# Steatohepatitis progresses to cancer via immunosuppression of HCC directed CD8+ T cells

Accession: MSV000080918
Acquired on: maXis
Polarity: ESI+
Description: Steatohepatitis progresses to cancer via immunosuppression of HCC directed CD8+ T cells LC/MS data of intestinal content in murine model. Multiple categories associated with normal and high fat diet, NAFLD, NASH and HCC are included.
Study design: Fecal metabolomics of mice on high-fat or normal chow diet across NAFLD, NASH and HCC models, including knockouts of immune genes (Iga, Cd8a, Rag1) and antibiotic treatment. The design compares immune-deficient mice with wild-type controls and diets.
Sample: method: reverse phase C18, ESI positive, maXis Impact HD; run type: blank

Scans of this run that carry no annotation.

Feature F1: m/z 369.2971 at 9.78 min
m/z = 113.0934, 158.1032, 180.9561, 183.9028, 184.1688, 198.9691, 230.0070, 252.7599, 252.9316, 263.9138, 285.8702, 323.8022, 363.9580, 369.2998
I = 7.3, 5.9, 5.9, 7.8, 7.5, 8.4, 5.6, 7.3, 5.9, 14.2, 8.9, 8.1, 7.3, 100.0

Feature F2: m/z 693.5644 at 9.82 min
m/z = 138.0565, 184.0743, 282.2779, 283.2802, 286.2501, 407.2062, 482.2399, 549.7422, 565.3829, 578.3417, 636.8594, 691.4504, 691.5079, 693.5668
I = 6.8, 23.2, 22.4, 7.2, 6.6, 4.6, 4.6, 6.7, 4.4, 4.8, 4.8, 5.7, 4.9, 100.0

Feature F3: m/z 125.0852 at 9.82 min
m/z = 80.0489, 84.9624, 102.9456, 109.0287, 116.9628, 120.9566
I = 71.9, 100.0, 87.5, 34.4, 59.4, 50.0

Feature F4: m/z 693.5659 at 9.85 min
m/z = 113.1332, 114.9322, 120.0723, 184.0705, 233.1658, 282.2694, 299.2575, 313.2781, 346.9986, 359.9253, 496.7746, 521.9324, 691.4601, 693.5620
I = 4.6, 5.0, 4.6, 18.9, 4.2, 8.2, 4.3, 8.1, 4.5, 4.6, 5.0, 6.1, 9.7, 100.0

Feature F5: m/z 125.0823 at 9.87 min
m/z = 80.0523, 84.9445, 102.9589, 115.9615, 116.9726, 125.0833
I = 28.8, 10.4, 17.6, 27.2, 52.8, 100.0

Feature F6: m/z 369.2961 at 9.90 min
m/z = 95.0866, 158.9642, 167.0369, 172.9117, 193.1592, 209.1132, 234.8757, 278.9534, 319.2671, 349.2469, 356.2498, 367.2428, 367.3324, 369.2979
I = 8.3, 8.6, 9.2, 10.8, 8.3, 10.2, 8.9, 9.8, 11.4, 8.3, 8.9, 13.0, 8.3, 100.0

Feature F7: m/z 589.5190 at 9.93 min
m/z = 95.0834, 127.0720, 157.1855, 181.1557, 219.1691, 279.2413, 348.2949, 352.2545, 377.3365, 422.7575, 448.2738, 489.7273, 500.1717, 589.5191
I = 9.7, 9.4, 9.7, 9.0, 11.9, 11.9, 9.7, 34.5, 10.3, 10.6, 9.7, 11.3, 11.0, 100.0

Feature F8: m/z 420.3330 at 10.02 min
m/z = 131.0063, 140.9661, 171.1385, 184.0718, 219.0304, 263.0577, 264.2676, 329.9379, 358.1796, 371.7644, 390.2643, 390.7603, 404.3131, 406.2628
I = 16.0, 15.5, 100.0, 48.4, 12.8, 15.1, 12.8, 22.4, 22.4, 13.7, 33.8, 14.6, 15.1, 13.7

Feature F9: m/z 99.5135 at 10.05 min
m/z = 78.0001, 88.0054, 92.9475, 97.0089
I = 38.0, 93.7, 22.8, 100.0

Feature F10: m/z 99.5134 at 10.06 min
m/z = 87.0046, 88.0068, 89.0022, 97.0119, 98.0084
I = 25.8, 100.0, 17.7, 35.5, 18.5

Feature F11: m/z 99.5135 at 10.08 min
m/z = 88.0065, 89.0022, 96.0098, 97.0093, 98.0000
I = 40.5, 39.3, 36.0, 100.0, 44.9

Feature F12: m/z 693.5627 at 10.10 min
m/z = 86.0991, 184.0731, 185.0832, 282.2836, 283.2803, 284.0610, 305.8493, 314.2501, 348.6764, 353.2585, 598.5439, 601.5199, 690.5537, 693.5664
I = 2.8, 5.2, 2.0, 5.1, 2.2, 1.9, 2.1, 2.9, 2.8, 3.7, 2.0, 2.6, 2.2, 100.0

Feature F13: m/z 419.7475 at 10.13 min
m/z = 87.1013, 132.0054, 153.0230, 157.0162, 184.0723, 235.0201, 264.1036, 279.0901, 337.1667, 354.2326, 358.1614, 361.1701, 390.2571, 417.3062
I = 42.4, 56.5, 50.0, 56.5, 100.0, 40.2, 48.9, 73.9, 47.8, 41.3, 83.7, 69.6, 63.0, 76.1

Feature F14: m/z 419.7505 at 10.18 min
m/z = 163.0164, 167.9981, 169.0211, 184.0723, 195.0244, 211.0214, 223.0254, 225.0421, 283.2702, 358.1671, 361.1636, 367.2054, 371.2767, 372.2798
I = 30.7, 40.9, 38.0, 100.0, 27.0, 32.8, 35.8, 45.3, 43.1, 43.8, 56.2, 31.4, 27.7, 33.6

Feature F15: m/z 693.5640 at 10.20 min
m/z = 184.0728, 282.2769, 301.3041, 313.2791, 327.2155, 353.2546, 367.3164, 395.1460, 410.7595, 678.8797, 688.7840, 690.5236, 692.0143, 693.5647
I = 8.9, 15.5, 2.9, 6.5, 2.4, 3.7, 3.1, 2.2, 2.2, 2.2, 2.2, 2.2, 2.2, 100.0

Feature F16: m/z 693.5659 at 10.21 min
m/z = 163.0159, 184.0706, 282.2778, 285.2390, 299.2570, 313.2740, 363.2892, 410.7616, 411.7911, 443.3923, 548.5342, 690.4340, 690.5580, 693.5668
I = 1.5, 3.5, 5.6, 1.8, 3.3, 3.2, 1.5, 1.4, 1.4, 2.4, 1.5, 1.5, 2.5, 100.0

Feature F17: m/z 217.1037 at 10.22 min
m/z = 130.0603, 151.9209, 153.9374, 174.9520, 194.9643, 217.1072
I = 7.8, 13.9, 9.5, 11.7, 4.8, 100.0

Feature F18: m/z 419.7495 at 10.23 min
m/z = 125.0012, 163.0130, 169.0155, 184.0706, 201.0217, 209.0680, 235.0107, 235.0989, 322.1576, 344.6866, 361.1581, 371.7888, 390.2623, 419.7516
I = 33.9, 75.8, 38.7, 70.2, 33.9, 50.8, 34.7, 34.7, 30.6, 33.1, 100.0, 37.1, 31.4, 33.9

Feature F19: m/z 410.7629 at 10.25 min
m/z = 110.0720, 125.0019, 184.0695, 295.1875, 313.1984, 337.2050, 337.9134, 343.1936, 344.1929, 361.2027, 372.2731, 380.2628, 394.2615, 410.7644
I = 7.0, 8.8, 7.0, 7.5, 15.4, 7.5, 7.0, 100.0, 14.7, 28.1, 10.3, 6.2, 6.8, 49.7

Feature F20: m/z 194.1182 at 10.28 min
m/z = 89.0629, 109.9579, 116.9752, 135.0438, 151.9421, 172.9849, 194.1142
I = 12.9, 5.2, 14.9, 32.5, 14.1, 10.0, 100.0

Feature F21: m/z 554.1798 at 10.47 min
m/z = 223.0641, 225.0430, 281.0510, 285.0108, 297.0823, 298.0779, 299.0621, 355.0683, 357.0650, 371.1004, 372.1017, 373.0928, 374.1060, 411.2650
I = 57.5, 24.9, 24.7, 18.0, 19.4, 12.5, 21.4, 52.5, 17.1, 100.0, 29.5, 19.0, 16.0, 13.7

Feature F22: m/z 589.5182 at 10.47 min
m/z = 122.1007, 159.1122, 181.0071, 229.1580, 231.0634, 278.2417, 334.2477, 352.2486, 419.3896, 571.5234, 572.4700, 587.4866, 587.5519, 589.5240
I = 7.4, 8.0, 6.8, 6.4, 7.0, 6.4, 14.8, 8.0, 9.0, 7.8, 7.4, 10.2, 9.2, 100.0

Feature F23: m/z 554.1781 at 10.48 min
m/z = 207.0303, 223.0643, 225.0431, 281.0522, 285.0087, 287.0067, 297.0850, 299.0686, 355.0677, 356.0745, 371.1021, 372.0980, 373.0918, 478.3277
I = 29.5, 86.5, 67.4, 16.7, 45.3, 22.7, 34.3, 45.3, 76.0, 26.3, 100.0, 28.1, 19.6, 17.2

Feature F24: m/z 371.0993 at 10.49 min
m/z = 83.0840, 118.9253, 265.3090, 266.9977, 268.0017, 268.9756, 285.0011, 286.0063, 299.0479, 355.0642, 356.0608, 357.0842, 369.2959, 371.0944
I = 15.3, 13.9, 15.7, 22.7, 23.1, 23.6, 19.9, 13.9, 20.8, 100.0, 26.4, 21.8, 20.8, 47.2

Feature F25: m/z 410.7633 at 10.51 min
m/z = 86.0968, 121.0330, 204.1377, 264.2715, 267.1198, 281.1917, 331.2095, 343.1957, 344.1992, 361.2039, 362.2047, 397.8185, 400.3300, 410.7617
I = 12.3, 11.0, 10.6, 14.3, 11.3, 10.0, 16.6, 100.0, 25.9, 34.9, 19.6, 11.0, 10.3, 47.2

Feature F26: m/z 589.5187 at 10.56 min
m/z = 109.1047, 149.1350, 184.0708, 334.2195, 343.1920, 348.2523, 352.2575, 505.4321, 553.4969, 571.5114, 572.5180, 587.5012, 587.5452, 589.5178
I = 8.4, 9.7, 9.1, 7.8, 8.0, 8.0, 10.2, 7.1, 8.6, 16.8, 9.5, 17.7, 12.5, 100.0

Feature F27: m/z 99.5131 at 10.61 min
m/z = 90.5074, 96.8341, 97.0098, 98.0038, 99.5136
I = 33.6, 24.3, 57.1, 22.9, 100.0

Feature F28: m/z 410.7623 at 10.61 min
m/z = 86.0948, 162.9442, 163.0162, 193.0594, 316.7699, 319.1660, 343.1936, 343.2314, 361.2009, 362.0401, 362.2597, 374.1055, 388.2453, 410.7600
I = 8.9, 7.3, 13.2, 8.9, 8.1, 7.0, 100.0, 8.6, 11.3, 12.1, 8.1, 7.0, 8.6, 32.3

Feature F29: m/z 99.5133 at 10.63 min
m/z = 88.4978, 97.0099, 98.0047, 99.5139
I = 11.2, 8.8, 4.4, 100.0

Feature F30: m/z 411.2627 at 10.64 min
m/z = 104.1085, 115.0522, 118.9185, 123.1139, 125.0021, 165.9913, 184.0695, 186.9847, 195.0762, 343.1943, 344.2002, 361.2042, 362.2098, 411.2628
I = 10.2, 10.2, 9.5, 13.1, 17.8, 10.9, 19.3, 9.8, 11.6, 100.0, 23.6, 32.7, 17.5, 31.6

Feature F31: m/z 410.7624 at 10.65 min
m/z = 163.0150, 173.1259, 181.0269, 205.0584, 223.0833, 240.1016, 264.0820, 343.1950, 344.1993, 361.2076, 362.2013, 369.7757, 408.2558, 410.7666
I = 10.5, 8.4, 8.7, 8.4, 9.2, 7.7, 8.7, 100.0, 14.1, 12.0, 11.5, 9.5, 10.0, 74.2

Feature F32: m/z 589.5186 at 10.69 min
m/z = 97.0640, 109.1021, 124.0066, 134.1111, 167.1611, 263.2155, 279.2306, 290.1577, 334.2444, 352.2461, 478.3230, 571.5108, 587.5162, 589.5198
I = 9.8, 7.2, 9.2, 7.6, 7.0, 7.6, 7.2, 7.2, 13.1, 8.4, 7.6, 9.6, 9.6, 100.0

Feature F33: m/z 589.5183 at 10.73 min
m/z = 95.0918, 276.2131, 292.2742, 307.2717, 334.2476, 335.2882, 352.2539, 419.3735, 526.2157, 543.4712, 571.5120, 586.5394, 587.5166, 589.5231
I = 7.1, 10.0, 7.7, 11.4, 7.3, 7.7, 11.0, 7.1, 7.7, 7.3, 14.9, 7.1, 13.7, 100.0

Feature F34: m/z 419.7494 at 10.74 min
m/z = 154.9976, 164.9960, 170.9919, 181.0262, 184.0723, 189.0003, 191.0014, 208.9018, 217.0365, 223.0317, 303.1884, 361.1669, 365.1593, 381.7224
I = 60.2, 65.6, 45.2, 44.1, 100.0, 45.2, 40.9, 37.6, 48.4, 37.6, 49.5, 52.7, 44.1, 44.1

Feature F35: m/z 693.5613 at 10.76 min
m/z = 81.0753, 184.0724, 282.2760, 283.2813, 313.2675, 314.2887, 352.1859, 353.2640, 354.2857, 407.3026, 439.1992, 644.0197, 690.5588, 693.5659
I = 1.3, 7.6, 5.2, 2.6, 1.6, 1.3, 1.4, 2.6, 1.4, 1.6, 1.3, 1.3, 1.4, 100.0

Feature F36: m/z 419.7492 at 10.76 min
m/z = 86.0963, 124.9956, 131.0004, 140.9981, 179.0020, 184.0763, 199.0067, 215.0234, 223.0273, 229.0349, 361.1690, 362.1742, 379.1651, 390.2744
I = 43.6, 45.6, 24.6, 23.1, 20.5, 28.7, 23.1, 28.7, 21.0, 21.0, 100.0, 29.2, 20.0, 27.7

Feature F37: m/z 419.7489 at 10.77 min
m/z = 85.1013, 109.1047, 124.9980, 159.0034, 163.0152, 184.0736, 199.0289, 203.0216, 234.9529, 263.0585, 358.1701, 361.1672, 363.1659, 419.7504
I = 38.8, 46.9, 51.0, 47.9, 100.0, 61.2, 45.9, 38.8, 50.0, 44.9, 79.6, 95.9, 72.5, 52.1

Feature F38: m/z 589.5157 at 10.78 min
m/z = 96.0882, 135.1166, 137.1305, 186.1113, 237.1822, 247.2499, 288.9226, 322.2849, 343.1936, 354.6897, 461.4480, 554.0938, 587.5153, 589.5189
I = 5.8, 6.2, 7.9, 6.2, 6.8, 6.2, 6.2, 6.2, 6.4, 7.7, 7.2, 6.6, 15.3, 100.0

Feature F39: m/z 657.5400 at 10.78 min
m/z = 118.0848, 135.1195, 179.1819, 237.1423, 243.8135, 250.1518, 283.2612, 299.2643, 546.2058, 600.4975, 642.6122, 654.5182, 655.5288, 657.5426
I = 5.3, 4.7, 6.7, 4.2, 4.3, 4.3, 4.4, 6.5, 5.7, 4.9, 4.9, 14.5, 86.5, 100.0

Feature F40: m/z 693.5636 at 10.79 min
m/z = 97.0990, 110.9784, 117.0922, 184.0689, 186.0757, 227.0985, 282.2733, 283.2817, 353.2647, 354.2733, 568.1326, 593.4893, 691.4330, 693.5625
I = 1.2, 1.3, 1.8, 2.9, 1.3, 1.2, 3.4, 1.8, 2.7, 2.3, 1.3, 1.2, 1.8, 100.0

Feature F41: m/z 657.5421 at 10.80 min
m/z = 123.0564, 123.1220, 243.1979, 245.1674, 261.2169, 299.2680, 331.1959, 334.2810, 415.1491, 422.2741, 654.5083, 655.5257, 655.9862, 657.5403
I = 3.8, 6.0, 5.4, 4.7, 4.7, 3.9, 3.8, 3.8, 5.0, 4.8, 7.8, 76.1, 3.9, 100.0

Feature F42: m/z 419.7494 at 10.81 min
m/z = 86.0982, 137.0038, 140.9889, 184.0723, 195.0531, 217.0079, 218.0005, 223.0244, 238.1024, 265.0735, 358.1716, 361.1696, 363.1652, 380.2449
I = 32.7, 24.0, 36.0, 100.0, 27.3, 33.3, 32.0, 38.0, 25.3, 25.3, 44.0, 100.0, 49.3, 32.7

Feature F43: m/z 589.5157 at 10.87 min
m/z = 123.1185, 124.0064, 135.1165, 352.2458, 405.3750, 422.7446, 423.7619, 445.4042, 463.2221, 491.4156, 543.4786, 557.6848, 571.5037, 589.5179
I = 8.8, 4.2, 4.7, 7.3, 4.7, 4.4, 6.1, 7.3, 4.3, 5.8, 8.1, 4.4, 6.0, 100.0

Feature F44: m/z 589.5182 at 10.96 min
m/z = 86.0982, 99.0837, 151.1467, 193.1550, 195.1480, 352.2567, 405.3682, 477.3959, 544.4908, 571.5104, 586.3564, 587.5035, 587.5267, 589.5219
I = 7.8, 10.5, 7.6, 7.6, 10.1, 10.5, 7.4, 7.4, 8.2, 9.9, 9.4, 14.6, 11.5, 100.0

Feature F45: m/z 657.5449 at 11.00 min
m/z = 90.0678, 186.1289, 299.2608, 331.2325, 410.9642, 654.5077, 655.3787, 655.4520, 655.5294, 657.5435
I = 2.9, 3.3, 3.8, 2.7, 3.0, 5.8, 4.2, 2.6, 65.1, 100.0

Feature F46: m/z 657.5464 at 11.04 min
m/z = 88.0522, 154.1209, 247.1666, 249.1422, 654.5372, 654.6219, 655.5272, 657.5448
I = 3.0, 3.2, 5.7, 3.0, 3.2, 6.6, 73.8, 100.0

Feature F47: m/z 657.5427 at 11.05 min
m/z = 97.0676, 137.0028, 332.0864, 346.2468, 383.1688, 654.5108, 655.5271, 657.5492
I = 3.9, 3.9, 3.8, 4.1, 4.0, 4.7, 93.1, 100.0

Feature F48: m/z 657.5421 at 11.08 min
m/z = 346.2512, 654.5274, 655.4435, 655.5269, 657.5449
I = 4.7, 8.4, 3.9, 96.5, 100.0

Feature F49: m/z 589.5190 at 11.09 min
m/z = 122.1080, 124.0072, 175.1419, 207.1753, 264.2594, 354.2621, 433.7884, 525.4586, 571.4987, 572.4981, 587.4053, 587.4943, 587.5461, 589.5203
I = 5.9, 8.9, 5.9, 6.7, 6.9, 6.5, 7.0, 8.9, 10.4, 9.6, 10.0, 38.7, 17.2, 100.0

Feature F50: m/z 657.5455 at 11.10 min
m/z = 299.2537, 346.2470, 654.5082, 655.5278, 657.5472
I = 6.4, 4.7, 6.8, 77.4, 100.0

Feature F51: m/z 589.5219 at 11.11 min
m/z = 135.1174, 194.8486, 223.1257, 293.2397, 334.2422, 518.9835, 525.4577, 571.5362, 572.5161, 572.8237, 587.4199, 587.4979, 587.5441, 589.5190
I = 6.3, 5.6, 9.7, 6.3, 8.9, 5.5, 5.8, 7.7, 11.4, 6.0, 7.6, 23.2, 10.6, 100.0

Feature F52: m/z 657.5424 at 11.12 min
m/z = 655.5319, 657.5455
I = 94.4, 100.0

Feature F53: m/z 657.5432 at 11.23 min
m/z = 299.2602, 327.0717, 654.5126, 655.5273, 657.5432
I = 8.4, 4.3, 6.6, 77.9, 100.0

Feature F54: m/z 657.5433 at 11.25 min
m/z = 654.5230, 655.5248, 657.5434
I = 3.8, 74.2, 100.0

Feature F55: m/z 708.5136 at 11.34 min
m/z = 184.0738, 185.0729, 285.2435, 439.2043, 495.2657, 496.2692, 551.3288, 607.3954, 663.4535, 664.4586, 705.5895, 706.5402, 708.5139
I = 100.0, 4.8, 5.1, 12.3, 14.1, 4.7, 10.8, 16.4, 25.7, 15.0, 11.1, 48.3, 47.9

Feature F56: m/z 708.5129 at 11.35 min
m/z = 124.9988, 184.0731, 185.0754, 439.2036, 495.2695, 496.2700, 551.3287, 607.3923, 608.3917, 663.4576, 664.4594, 705.5923, 706.5404, 708.5143
I = 6.3, 100.0, 7.8, 11.2, 19.3, 10.2, 14.0, 15.8, 6.9, 33.6, 13.6, 15.1, 53.5, 49.0

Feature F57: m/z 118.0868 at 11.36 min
m/z = 85.4867, 118.0874
I = 5.7, 100.0

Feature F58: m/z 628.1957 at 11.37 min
m/z = 207.0337, 223.0634, 225.0433, 266.9998, 281.0500, 285.0086, 297.0830, 299.0595, 355.0697, 356.0705, 359.0282, 371.1018, 372.1026, 445.1203
I = 16.7, 44.3, 44.6, 15.7, 14.0, 31.1, 17.5, 34.2, 65.1, 18.6, 16.5, 100.0, 19.6, 20.9

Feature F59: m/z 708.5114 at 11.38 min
m/z = 184.0734, 185.0764, 383.1435, 439.2029, 495.2669, 496.2643, 551.3302, 607.3876, 608.3951, 663.4551, 664.4567, 705.5918, 706.5407, 708.5139
I = 100.0, 8.2, 8.9, 14.9, 24.7, 6.9, 16.6, 13.3, 6.0, 21.5, 10.5, 5.5, 27.3, 26.8

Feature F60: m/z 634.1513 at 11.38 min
m/z = 223.0640, 225.0527, 226.0447, 227.0409, 282.0539, 301.0681, 356.0781, 358.0712, 372.1011, 373.0992, 448.1243, 630.4707, 631.5219, 634.1496
I = 11.7, 11.7, 8.8, 8.0, 5.3, 7.9, 6.5, 8.2, 6.5, 17.6, 5.6, 5.5, 10.8, 100.0

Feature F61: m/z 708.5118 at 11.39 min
m/z = 184.0733, 185.0756, 383.1375, 439.2057, 495.2691, 551.3245, 552.3331, 607.3895, 608.4011, 663.4576, 664.4583, 705.5824, 706.5360, 708.5108
I = 100.0, 7.9, 6.7, 14.2, 30.9, 19.4, 9.3, 24.0, 7.4, 31.2, 16.6, 10.9, 35.9, 55.5

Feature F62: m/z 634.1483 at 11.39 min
m/z = 225.0596, 226.0498, 286.0174, 299.0905, 301.0524, 356.0680, 357.0703, 358.0688, 359.0469, 373.1050, 374.0987, 631.5378, 632.5154, 634.1517
I = 16.9, 10.4, 7.1, 8.5, 7.5, 11.1, 18.6, 13.6, 7.9, 18.5, 11.4, 7.3, 6.7, 100.0

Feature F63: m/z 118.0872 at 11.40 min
m/z = 76.9366, 118.0859
I = 6.8, 100.0

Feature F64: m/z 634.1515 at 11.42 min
m/z = 109.1019, 285.0035, 287.0081, 330.2597, 357.0758, 372.1024, 373.0979, 527.1735, 615.5388, 618.5501, 631.3889, 631.5256, 632.5319, 634.1513
I = 19.3, 18.9, 17.7, 26.9, 18.5, 25.7, 22.1, 18.1, 17.3, 19.7, 20.9, 37.4, 22.5, 100.0

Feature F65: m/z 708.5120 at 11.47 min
m/z = 184.0728, 327.0760, 383.1419, 439.2029, 495.2676, 496.2729, 551.3309, 552.3298, 607.3944, 608.3995, 663.4526, 664.4538, 706.5432, 708.5120
I = 100.0, 8.4, 12.4, 31.3, 44.9, 16.6, 30.4, 13.2, 33.4, 11.3, 39.0, 16.8, 29.4, 54.7

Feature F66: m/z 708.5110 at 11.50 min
m/z = 184.0730, 327.0789, 383.1373, 439.2050, 495.2639, 496.2676, 551.3295, 552.3282, 607.3928, 608.3950, 663.4534, 664.4586, 706.5379, 708.5109
I = 100.0, 15.2, 17.3, 43.3, 48.8, 21.9, 53.3, 16.9, 61.9, 18.9, 43.1, 24.6, 22.1, 66.1

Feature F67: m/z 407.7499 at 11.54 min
m/z = 95.0864, 166.0616, 174.9896, 181.0281, 182.9976, 184.0740, 185.0120, 189.0056, 203.0139, 213.0402, 284.1341, 337.1682, 339.1624, 367.1876
I = 88.1, 67.1, 67.1, 100.0, 56.6, 69.7, 68.4, 86.9, 48.7, 44.7, 51.3, 96.0, 59.2, 48.7

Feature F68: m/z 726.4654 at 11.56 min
m/z = 184.0734, 685.4369, 686.4390, 687.4410
I = 10.8, 100.0, 42.3, 9.4

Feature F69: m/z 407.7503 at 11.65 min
m/z = 85.1067, 174.1362, 184.0726, 189.0144, 200.9934, 203.0355, 334.1732, 337.1472, 337.1706, 339.1607, 340.6613, 405.2704, 406.2271, 407.7515
I = 22.7, 24.7, 30.0, 22.0, 22.7, 25.3, 24.0, 37.3, 68.0, 70.0, 22.7, 31.3, 34.0, 100.0

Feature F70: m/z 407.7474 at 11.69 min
m/z = 85.1010, 153.0200, 181.0254, 189.0196, 209.0708, 214.0256, 239.0552, 240.1166, 334.1692, 337.1578, 339.1604, 352.1746, 405.2609, 407.7476
I = 48.6, 68.6, 95.7, 47.1, 48.6, 51.4, 57.1, 47.1, 48.6, 100.0, 51.4, 47.1, 91.4, 98.6

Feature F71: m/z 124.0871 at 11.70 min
m/z = 106.0702, 124.0880
I = 1.3, 100.0

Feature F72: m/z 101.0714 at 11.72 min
m/z = 98.0081, 101.0721
I = 15.4, 100.0

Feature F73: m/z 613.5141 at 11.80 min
m/z = 100.0646, 117.9610, 223.1318, 264.2713, 274.2176, 397.2950, 521.4470, 568.0135, 569.4882, 610.1619, 610.3740, 611.4181, 611.5027, 613.5164
I = 4.8, 5.0, 16.6, 9.2, 5.0, 5.0, 5.0, 6.4, 5.3, 7.7, 6.1, 6.1, 59.0, 100.0

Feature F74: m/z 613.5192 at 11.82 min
m/z = 150.0973, 171.1176, 173.1320, 223.1285, 264.2702, 285.2766, 286.0646, 422.0206, 464.3430, 513.4377, 610.3630, 611.4093, 611.4962, 613.5149
I = 3.4, 3.2, 3.6, 9.1, 7.3, 3.5, 4.9, 3.4, 3.4, 4.2, 3.5, 3.3, 33.1, 100.0

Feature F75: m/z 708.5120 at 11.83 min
m/z = 184.0725, 383.1396, 439.2001, 440.2067, 495.2644, 496.2680, 551.3271, 552.3307, 607.3917, 608.3935, 663.4525, 664.4571, 706.5422, 708.5105
I = 18.6, 12.2, 19.8, 6.9, 37.5, 10.1, 27.9, 9.2, 34.2, 12.8, 58.7, 25.2, 6.8, 100.0

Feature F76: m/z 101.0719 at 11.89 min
m/z = 89.0042, 101.0716
I = 11.0, 100.0

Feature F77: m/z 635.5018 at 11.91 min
m/z = 307.2674, 328.2375, 329.2429, 330.2210, 330.2507, 477.3800, 519.4577, 568.6801, 587.5096, 633.1315, 633.4241, 633.4845, 633.5397, 635.5016
I = 5.2, 18.0, 11.7, 4.5, 21.1, 4.4, 5.8, 4.1, 16.9, 4.2, 5.2, 13.7, 13.7, 100.0

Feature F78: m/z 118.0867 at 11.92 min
m/z = 76.9266, 118.0854
I = 5.8, 100.0

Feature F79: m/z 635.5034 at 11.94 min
m/z = 307.2543, 328.2420, 329.2379, 330.2583, 405.3670, 414.2601, 525.4720, 569.4900, 617.5521, 618.5455, 633.4821, 633.5359, 633.9351, 635.5026
I = 7.3, 17.5, 13.5, 21.0, 8.3, 8.3, 8.1, 13.3, 11.9, 14.9, 23.6, 26.6, 13.5, 100.0

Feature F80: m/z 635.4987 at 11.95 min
m/z = 201.1497, 325.2747, 328.2397, 330.2574, 419.3895, 571.5349, 617.5444, 618.5601, 632.4648, 633.3340, 633.4786, 633.5448, 633.9365, 635.5029
I = 6.0, 5.1, 15.9, 16.2, 10.7, 4.4, 10.8, 5.8, 5.5, 4.3, 8.2, 15.4, 4.7, 100.0

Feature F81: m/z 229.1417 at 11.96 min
m/z = 144.9913, 145.9571, 147.0888, 184.8904, 229.1400
I = 8.3, 4.3, 10.5, 8.7, 100.0

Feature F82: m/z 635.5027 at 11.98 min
m/z = 223.1680, 307.2611, 309.2785, 328.2376, 329.2403, 330.2511, 331.2688, 419.3877, 574.5336, 617.5457, 632.5186, 633.4775, 633.5466, 635.5034
I = 5.5, 6.6, 5.7, 33.2, 6.2, 24.5, 4.9, 5.9, 6.9, 7.2, 4.5, 9.5, 8.6, 100.0

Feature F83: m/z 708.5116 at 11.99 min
m/z = 184.0728, 327.0743, 439.2065, 495.2691, 496.2690, 551.3259, 607.3920, 663.4536, 664.4584, 706.1522, 706.4880, 706.5392, 706.8143, 708.5099
I = 19.3, 10.4, 23.4, 32.6, 13.8, 23.0, 29.5, 63.4, 19.8, 13.7, 18.6, 14.0, 12.8, 100.0

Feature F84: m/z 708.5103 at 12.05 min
m/z = 184.0734, 285.2401, 383.1371, 439.1960, 495.2663, 551.3276, 607.3877, 608.3954, 663.4483, 664.4511, 706.1555, 706.4830, 706.8170, 708.5106
I = 80.8, 20.1, 30.0, 43.0, 62.5, 49.4, 35.3, 29.4, 100.0, 42.8, 77.1, 60.5, 39.3, 75.3

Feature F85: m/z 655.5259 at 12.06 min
m/z = 153.1311, 222.1275, 275.1624, 346.2537, 382.9304, 562.4710, 571.4987, 589.4893, 617.5499, 618.5511, 635.5616, 653.4005, 653.5117, 655.5270
I = 0.8, 1.0, 1.3, 1.3, 0.8, 0.9, 1.1, 0.9, 2.4, 0.9, 1.0, 0.8, 3.1, 100.0

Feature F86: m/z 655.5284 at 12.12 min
m/z = 194.1255, 233.1458, 275.1587, 346.2435, 449.1687, 601.8700, 617.4963, 617.5583, 618.5441, 620.5775, 652.4505, 653.5073, 653.6938, 655.5277
I = 1.8, 1.3, 0.9, 3.1, 1.0, 1.1, 0.9, 3.2, 1.1, 0.9, 0.9, 4.0, 0.9, 100.0

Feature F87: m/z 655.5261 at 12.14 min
m/z = 179.1012, 199.0881, 208.1416, 263.2847, 289.2170, 309.2731, 346.2348, 360.3309, 571.5012, 572.5149, 617.5479, 619.5569, 653.5007, 655.5272
I = 1.3, 1.0, 1.1, 1.0, 1.2, 1.9, 1.2, 1.4, 1.0, 1.2, 1.5, 1.2, 4.4, 100.0

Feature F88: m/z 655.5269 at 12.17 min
m/z = 164.1144, 263.2303, 286.2023, 289.1713, 335.2958, 346.2395, 347.2588, 441.3839, 473.4241, 539.3381, 617.5446, 653.1379, 653.5146, 655.5260
I = 1.2, 1.7, 1.1, 2.5, 1.4, 1.2, 1.4, 1.0, 1.0, 1.0, 2.0, 1.1, 4.7, 100.0

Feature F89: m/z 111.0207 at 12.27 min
m/z = 88.0048, 89.0014, 97.0103, 98.0078, 104.9316, 106.0150, 109.0198, 111.0209
I = 44.8, 6.9, 94.8, 47.9, 5.5, 32.1, 100.0, 9.7

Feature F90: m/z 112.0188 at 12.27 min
m/z = 79.0000, 80.0008, 88.0051, 89.0078, 96.0806, 97.0097, 98.0081, 100.0076, 101.0050, 102.0164, 106.0155, 107.0134, 109.0189, 110.0165
I = 22.8, 21.6, 98.2, 27.5, 15.6, 93.4, 67.1, 31.7, 22.2, 27.5, 59.9, 20.4, 100.0, 35.3

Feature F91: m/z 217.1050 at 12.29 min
m/z = 135.9299, 149.0088, 176.0545, 188.1154, 199.0986, 203.1185, 205.0867, 217.1062
I = 19.3, 11.7, 11.7, 13.1, 10.8, 8.0, 10.3, 100.0
